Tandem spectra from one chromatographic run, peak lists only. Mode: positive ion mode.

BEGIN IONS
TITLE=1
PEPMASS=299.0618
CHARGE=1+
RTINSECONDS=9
92.9260 58
107.9694 56
192.8745 72
224.2781 100
233.1884 63
257.0876 58
286.0094 63
END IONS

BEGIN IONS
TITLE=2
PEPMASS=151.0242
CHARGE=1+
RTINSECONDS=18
56.0611 13
79.0547 18
81.9457 19
95.0860 21
105.0703 27
108.8577 13
109.0650 19
116.9663 30
117.9664 39
123.0804 22
128.0199 33
140.9825 44
148.9772 15
151.0243 100
END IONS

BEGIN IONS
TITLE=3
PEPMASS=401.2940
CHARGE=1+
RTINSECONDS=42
74.0971 85
147.1858 15
183.1624 100
END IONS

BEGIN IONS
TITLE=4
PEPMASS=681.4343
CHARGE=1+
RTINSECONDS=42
243.1739 100
352.2397 71
354.2366 26
END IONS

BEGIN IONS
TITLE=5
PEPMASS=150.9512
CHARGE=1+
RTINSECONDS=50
61.0114 100
70.9584 4
72.9377 12
73.0474 72
90.9484 6
91.0579 87
102.9304 6
117.9174 4
120.9408 27
123.0807 5
128.0195 8
135.9279 17
138.9513 15
150.9512 33
END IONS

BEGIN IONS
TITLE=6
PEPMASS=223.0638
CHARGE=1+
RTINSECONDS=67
104.0073 4
199.9972 5
207.0326 11
223.0636 100
END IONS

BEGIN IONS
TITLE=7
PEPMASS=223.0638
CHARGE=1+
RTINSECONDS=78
76.8731 5
207.0328 11
223.0636 100
END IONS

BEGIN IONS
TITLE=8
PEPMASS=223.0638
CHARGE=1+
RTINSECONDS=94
118.1510 5
207.0321 10
209.0112 6
223.0637 100
END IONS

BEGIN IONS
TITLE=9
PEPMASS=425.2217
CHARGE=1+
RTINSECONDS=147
74.0971 24
106.0653 44
229.0638 57
294.7798 5
303.3239 6
317.0959 12
334.0798 8
334.1220 100
352.1302 11
END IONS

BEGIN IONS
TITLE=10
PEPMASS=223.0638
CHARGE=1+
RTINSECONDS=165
77.8791 8
111.0781 9
199.9965 20
223.0637 100
END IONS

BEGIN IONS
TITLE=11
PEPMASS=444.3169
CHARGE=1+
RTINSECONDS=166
74.0971 100
133.0868 8
238.1284 5
344.0730 5
END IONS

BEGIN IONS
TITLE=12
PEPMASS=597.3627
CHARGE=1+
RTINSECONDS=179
74.0971 28
79.9189 7
371.2266 25
444.3170 100
END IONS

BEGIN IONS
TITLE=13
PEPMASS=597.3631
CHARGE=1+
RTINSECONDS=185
74.0971 30
118.1269 6
212.9947 6
227.9881 7
303.3282 10
371.2263 27
444.3172 100
END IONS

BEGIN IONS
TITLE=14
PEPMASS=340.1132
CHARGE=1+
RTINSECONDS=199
186.0502 19
212.0297 17
230.0400 100
340.1125 67
END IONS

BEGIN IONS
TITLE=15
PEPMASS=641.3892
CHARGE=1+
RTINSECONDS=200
74.0971 29
415.2531 30
488.3431 100
END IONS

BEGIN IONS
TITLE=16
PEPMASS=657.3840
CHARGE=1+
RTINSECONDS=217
56.0362 4
74.0970 9
459.2798 37
504.3377 100
532.3699 38
END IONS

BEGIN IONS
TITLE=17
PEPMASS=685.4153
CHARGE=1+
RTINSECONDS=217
74.0970 26
459.2793 28
532.3694 100
END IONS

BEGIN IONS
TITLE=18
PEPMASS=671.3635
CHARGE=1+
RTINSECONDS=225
74.0971 14
240.0893 5
355.4261 5
473.2593 28
518.3176 100
527.2818 6
530.7352 5
546.3514 33
END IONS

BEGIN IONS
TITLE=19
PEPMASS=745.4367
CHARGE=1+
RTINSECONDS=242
74.0971 10
133.0861 8
177.1124 5
547.3313 28
592.3904 100
620.4219 30
END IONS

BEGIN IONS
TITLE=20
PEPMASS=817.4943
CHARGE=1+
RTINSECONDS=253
74.0970 31
133.0857 5
591.3573 37
664.4474 100
END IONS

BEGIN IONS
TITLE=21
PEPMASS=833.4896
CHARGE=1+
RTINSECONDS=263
74.0970 11
133.0860 10
177.1117 11
635.3843 31
680.4424 100
708.4739 26
END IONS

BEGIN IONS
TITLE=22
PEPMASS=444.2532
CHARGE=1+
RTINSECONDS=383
74.0971 23
317.1467 5
362.2149 5
426.2434 10
444.2535 100
END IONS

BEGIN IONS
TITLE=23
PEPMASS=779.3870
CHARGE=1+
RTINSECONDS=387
69.9902 6
151.0747 14
162.9426 6
163.1108 8
179.1073 10
200.0233 6
219.7749 21
267.0807 7
303.3307 8
322.3313 6
355.1401 10
450.2825 29
503.1922 7
616.5258 6
687.3342 10
709.9471 7
747.3602 100
779.3795 23
END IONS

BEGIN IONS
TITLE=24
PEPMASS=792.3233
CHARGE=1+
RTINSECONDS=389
95.0499 7
113.0601 18
131.1377 6
219.1379 49
231.1383 10
248.1647 24
249.1497 15
266.1751 100
303.3092 11
308.1844 8
321.0776 7
334.1963 7
361.0709 11
378.2276 23
379.0810 13
396.2396 14
585.9604 7
596.0814 7
END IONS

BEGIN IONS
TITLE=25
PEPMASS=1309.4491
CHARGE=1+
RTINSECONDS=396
291.1702 19
301.0333 5
383.0382 12
385.0375 9
426.0808 16
428.0796 13
636.2183 100
637.2206 14
638.2166 97
END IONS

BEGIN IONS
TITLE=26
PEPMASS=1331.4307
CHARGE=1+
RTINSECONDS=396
286.6844 6
330.9552 5
368.0374 85
369.0393 11
370.0346 87
376.1855 7
412.0710 5
437.3914 5
499.5640 5
584.7859 7
676.2103 100
677.2192 13
678.2072 100
782.8753 6
1095.5233 5
END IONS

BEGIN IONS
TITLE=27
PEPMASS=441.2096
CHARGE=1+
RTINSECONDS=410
74.0968 6
222.7531 8
341.1032 10
381.1315 16
413.1583 42
441.2086 100
END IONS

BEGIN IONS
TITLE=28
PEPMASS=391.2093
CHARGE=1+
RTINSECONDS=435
180.0844 4
357.3429 4
391.2086 100
END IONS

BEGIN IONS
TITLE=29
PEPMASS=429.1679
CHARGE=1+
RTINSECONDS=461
74.0970 100
75.1003 25
219.9265 6
356.0770 17
END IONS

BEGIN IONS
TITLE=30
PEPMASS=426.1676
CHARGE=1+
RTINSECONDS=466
74.0970 100
83.2692 6
102.3389 6
118.3442 5
221.8376 16
353.0796 13
END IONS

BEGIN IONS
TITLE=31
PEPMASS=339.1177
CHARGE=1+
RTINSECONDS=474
90.9771 55
217.2568 15
271.1302 100
289.1419 5
303.3427 4
END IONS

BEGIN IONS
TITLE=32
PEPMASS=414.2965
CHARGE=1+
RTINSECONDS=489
74.0970 100
130.0864 40
341.2062 10
END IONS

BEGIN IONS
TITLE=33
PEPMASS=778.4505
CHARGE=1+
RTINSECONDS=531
83.9893 5
117.0701 5
252.1355 10
337.0479 6
369.2137 41
401.4341 6
420.2238 15
438.2340 100
654.4050 6
705.3633 28
752.2224 6
END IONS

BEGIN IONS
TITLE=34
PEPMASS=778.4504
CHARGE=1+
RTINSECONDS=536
183.1135 5
221.8211 6
252.1344 7
369.2133 39
420.2237 17
438.2348 100
705.3610 24
END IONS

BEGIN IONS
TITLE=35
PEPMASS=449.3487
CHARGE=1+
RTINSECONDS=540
74.0970 68
376.2592 100
449.3485 37
END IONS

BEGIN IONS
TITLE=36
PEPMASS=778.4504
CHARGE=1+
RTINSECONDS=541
183.1127 6
252.1340 6
369.2130 44
420.2245 16
438.2345 100
705.3605 30
END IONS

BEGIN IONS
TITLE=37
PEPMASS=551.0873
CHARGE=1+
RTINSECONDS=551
50.9901 4
74.0969 5
78.0720 5
94.9475 5
157.0984 5
303.3383 9
340.8786 6
365.1379 100
408.9804 5
END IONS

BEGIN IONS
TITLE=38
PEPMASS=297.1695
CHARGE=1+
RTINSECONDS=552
95.0496 11
119.0857 18
133.1012 45
147.1169 4
161.1324 18
173.1325 20
175.1481 29
191.1430 71
201.1274 23
209.1535 22
219.1379 96
233.1536 8
237.1481 13
251.1611 26
255.1586 39
269.1898 27
279.1753 8
297.1734 100
END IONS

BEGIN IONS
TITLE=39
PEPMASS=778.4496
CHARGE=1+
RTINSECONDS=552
60.9920 5
70.1039 6
103.0316 6
218.2607 12
252.1317 7
303.3339 7
369.2140 40
405.7066 6
420.2228 20
438.2352 100
705.3547 33
END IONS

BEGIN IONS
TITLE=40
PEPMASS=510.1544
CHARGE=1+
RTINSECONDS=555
74.0970 100
365.1389 20
END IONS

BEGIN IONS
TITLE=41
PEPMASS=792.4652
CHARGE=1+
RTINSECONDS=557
183.1128 4
222.9713 4
252.1343 8
383.2283 40
434.2423 16
452.2499 100
719.3757 29
END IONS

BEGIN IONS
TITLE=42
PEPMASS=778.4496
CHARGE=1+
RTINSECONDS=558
114.0552 4
183.1127 7
252.1342 8
369.2128 47
420.2236 21
438.2340 100
705.3598 29
END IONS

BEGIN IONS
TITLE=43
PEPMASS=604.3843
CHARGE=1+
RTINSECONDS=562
74.0970 100
95.0390 6
101.9822 6
107.0854 8
151.0752 21
153.0917 6
179.1067 11
542.3636 7
604.3839 46
END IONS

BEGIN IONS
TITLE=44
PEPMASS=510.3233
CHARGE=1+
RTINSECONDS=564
74.0970 100
105.0339 29
106.0372 10
240.1462 4
310.1518 5
328.1624 5
END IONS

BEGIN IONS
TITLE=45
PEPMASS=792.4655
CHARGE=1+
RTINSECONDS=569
114.0552 5
183.1129 7
252.1341 9
383.2288 46
434.2422 18
452.2501 100
719.3762 32
END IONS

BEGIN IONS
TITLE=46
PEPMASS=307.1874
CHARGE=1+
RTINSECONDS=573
90.9771 27
199.8481 3
307.1882 100
END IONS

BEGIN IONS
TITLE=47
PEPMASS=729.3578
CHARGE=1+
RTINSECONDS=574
52.9925 4
81.0379 5
303.3126 8
303.3481 5
432.2350 10
433.2383 20
697.2716 6
711.2679 5
729.3662 100
END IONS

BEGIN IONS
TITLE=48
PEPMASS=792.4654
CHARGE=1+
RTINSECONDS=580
183.1123 9
254.1501 6
341.1826 5
383.2286 41
434.2469 9
452.2499 100
466.2332 4
519.2602 10
590.2968 15
719.3758 96
END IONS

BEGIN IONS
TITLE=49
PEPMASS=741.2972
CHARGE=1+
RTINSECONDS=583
74.0972 7
167.8143 5
172.0054 4
190.8551 4
324.9984 6
343.0073 83
343.0509 6
360.0353 8
361.0195 9
440.0607 100
633.2922 4
END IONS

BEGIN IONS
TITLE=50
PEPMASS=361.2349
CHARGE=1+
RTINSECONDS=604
74.0971 2
329.0808 6
333.1119 55
346.0825 5
361.2343 100
END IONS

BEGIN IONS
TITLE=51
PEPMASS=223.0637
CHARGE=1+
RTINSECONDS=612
53.9009 22
58.9263 23
95.0860 23
114.8707 25
121.1020 30
223.0634 100
END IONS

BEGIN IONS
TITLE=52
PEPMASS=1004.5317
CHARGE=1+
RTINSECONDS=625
104.0572 4
419.2159 4
429.2615 12
451.2433 12
574.3126 4
618.3000 12
636.3118 33
936.5440 100
END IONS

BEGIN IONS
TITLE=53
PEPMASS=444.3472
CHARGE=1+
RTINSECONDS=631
74.0970 100
90.9772 6
217.9388 10
217.9642 26
219.0932 6
293.3435 5
303.3423 10
329.2113 33
371.2586 91
374.2139 7
444.3423 84
END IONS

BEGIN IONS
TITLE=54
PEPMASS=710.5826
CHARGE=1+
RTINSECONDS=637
70.9693 7
74.0969 8
78.9335 14
79.0121 20
79.0168 9
131.1709 9
158.8276 8
303.3379 13
409.7463 8
525.3636 13
581.4317 49
637.4938 100
692.4052 14
END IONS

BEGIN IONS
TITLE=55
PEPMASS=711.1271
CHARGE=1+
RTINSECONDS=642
79.0116 6
303.3162 6
526.6221 6
623.9067 20
711.1271 100
END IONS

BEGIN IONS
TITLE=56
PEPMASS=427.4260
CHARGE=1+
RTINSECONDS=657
74.0970 100
END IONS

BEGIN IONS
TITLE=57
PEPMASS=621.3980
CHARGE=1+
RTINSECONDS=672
69.0427 4
74.0583 2
74.0972 16
92.0069 2
125.0958 13
133.0556 3
247.1721 3
249.1487 3
265.1791 7
267.1583 3
303.3332 4
305.2108 3
306.8841 2
429.3014 4
447.3092 7
513.2027 3
519.1525 3
621.3962 100
END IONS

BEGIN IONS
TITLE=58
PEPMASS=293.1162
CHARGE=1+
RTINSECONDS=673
74.0970 100
125.9246 5
141.0698 24
142.0737 19
END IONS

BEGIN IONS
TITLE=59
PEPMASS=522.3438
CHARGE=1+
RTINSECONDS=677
74.0970 25
303.3331 8
369.2976 100
449.2559 16
END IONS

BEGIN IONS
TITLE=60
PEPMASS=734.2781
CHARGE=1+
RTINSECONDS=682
65.9376 4
74.0971 8
303.3042 7
303.3461 11
386.0950 3
386.8937 4
646.2601 5
674.2594 16
702.2433 7
706.2841 23
734.2771 100
END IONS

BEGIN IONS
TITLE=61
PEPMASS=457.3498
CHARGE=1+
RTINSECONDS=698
52.0686 3
74.0970 7
303.3157 4
355.9767 3
457.3480 100
END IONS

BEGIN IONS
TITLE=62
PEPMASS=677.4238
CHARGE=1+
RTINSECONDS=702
303.3429 16
659.4117 19
677.4147 100
END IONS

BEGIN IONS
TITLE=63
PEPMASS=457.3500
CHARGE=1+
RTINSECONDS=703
74.0970 5
303.3287 6
357.1511 4
457.3481 100
END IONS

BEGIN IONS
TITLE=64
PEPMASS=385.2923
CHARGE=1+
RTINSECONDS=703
71.0595 3
74.0972 5
218.0894 13
303.3219 4
385.2930 100
END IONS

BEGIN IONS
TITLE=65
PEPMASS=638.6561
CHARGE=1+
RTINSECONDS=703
67.0427 5
74.0971 37
281.2960 17
299.3065 25
303.3132 11
303.3459 9
309.3269 24
310.3101 7
327.3362 20
338.1978 7
565.5669 100
END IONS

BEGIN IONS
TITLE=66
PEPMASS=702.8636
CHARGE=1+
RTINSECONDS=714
218.1853 4
226.9514 100
294.9386 15
362.9259 48
430.9132 14
END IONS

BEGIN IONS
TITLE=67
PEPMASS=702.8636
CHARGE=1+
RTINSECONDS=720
226.9515 100
294.9386 15
362.9262 54
430.9142 15
END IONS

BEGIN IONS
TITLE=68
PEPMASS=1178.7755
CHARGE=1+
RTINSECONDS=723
226.9525 23
362.9257 33
430.9139 100
498.9019 60
566.8889 76
598.5326 5
634.8759 40
702.8599 29
770.8545 9
820.8992 5
END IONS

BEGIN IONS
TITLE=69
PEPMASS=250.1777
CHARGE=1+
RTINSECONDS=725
53.1587 2
86.4119 2
115.5602 3
146.4773 3
217.6691 15
250.1777 100
END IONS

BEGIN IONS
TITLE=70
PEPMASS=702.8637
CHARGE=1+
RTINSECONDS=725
226.9516 100
294.9391 16
362.9265 51
430.9143 15
END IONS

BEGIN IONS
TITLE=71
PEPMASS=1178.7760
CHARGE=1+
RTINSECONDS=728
158.9641 5
226.9512 24
362.9272 31
430.9138 100
498.9013 62
566.8878 70
634.8744 34
702.8607 22
770.8475 7
1172.5869 4
END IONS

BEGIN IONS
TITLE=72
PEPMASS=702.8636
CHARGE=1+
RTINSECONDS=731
226.9514 100
294.9388 14
362.9260 51
430.9131 15
END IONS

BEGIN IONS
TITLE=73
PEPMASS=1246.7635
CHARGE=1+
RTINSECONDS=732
158.9642 7
226.9527 21
303.3233 5
346.2132 4
362.9257 27
430.9138 100
465.6798 4
498.9023 66
566.8889 94
634.8759 62
702.8669 44
770.8484 15
838.8393 6
1042.8049 5
END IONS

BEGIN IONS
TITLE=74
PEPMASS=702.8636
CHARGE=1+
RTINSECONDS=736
226.9514 100
294.9388 16
362.9260 52
430.9137 14
END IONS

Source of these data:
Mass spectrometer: Q Exactive HF
Preparation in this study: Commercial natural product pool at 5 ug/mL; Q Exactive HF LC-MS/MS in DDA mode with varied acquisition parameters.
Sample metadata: method: DDA, NCE 20; material: commercial natural products pool; dose: 5 ug/mL
Data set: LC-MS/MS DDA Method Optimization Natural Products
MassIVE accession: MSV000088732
